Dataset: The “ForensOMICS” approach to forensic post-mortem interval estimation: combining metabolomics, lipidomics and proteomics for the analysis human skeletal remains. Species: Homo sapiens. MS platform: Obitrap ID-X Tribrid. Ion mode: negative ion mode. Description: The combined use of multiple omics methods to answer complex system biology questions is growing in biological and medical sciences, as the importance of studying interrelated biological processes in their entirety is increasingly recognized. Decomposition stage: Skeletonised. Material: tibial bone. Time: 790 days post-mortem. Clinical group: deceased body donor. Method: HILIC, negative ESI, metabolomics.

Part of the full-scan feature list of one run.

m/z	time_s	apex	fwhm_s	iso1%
581.216	99	8.5e4	4	-
512.196	99	8.4e4	5	-
458.187	99	8.4e4	5	-
524.195	99	8.4e4	3	-
469.204	99	8.0e4	5	-
712.103	99	7.9e4	4	-
357.140	99	7.9e4	3	-
510.272	99	7.4e4	8	-
705.321	99	7.4e4	4	-
485.199	99	7.2e4	4	-
535.250	99	6.9e4	6	-
566.256	99	6.0e4	7	-
711.293	99	5.5e4	5	-
655.341	99	1.3e5	8	-
624.297	99	1.3e5	4	56
572.268	99	1.2e5	6	-
539.244	99	1.2e5	8	-
610.282	99	1.2e5	4	-
453.209	99	1.2e5	7	-
571.270	99	1.2e5	4	-
608.258	99	1.2e5	5	-
398.166	99	1.1e5	5	-
484.202	99	1.1e5	5	-
507.255	99	1.1e5	5	-
501.266	99	1.1e5	5	-
741.138	99	1.1e5	4	-
470.187	99	1.0e5	2	-
595.042	99	1.0e5	2	-
434.179	99	9.5e4	4	-
669.319	99	9.5e4	4	-
424.182	99	9.4e4	8	-
479.224	99	9.4e4	8	-
651.310	99	9.2e4	6	-
567.238	99	8.4e4	4	-
713.107	99	8.3e4	3	-
550.262	99	8.2e4	6	-
427.230	99	8.1e4	2	-
456.170	99	7.7e4	2	-
622.318	99	7.6e4	4	-
413.165	99	7.3e4	4	-
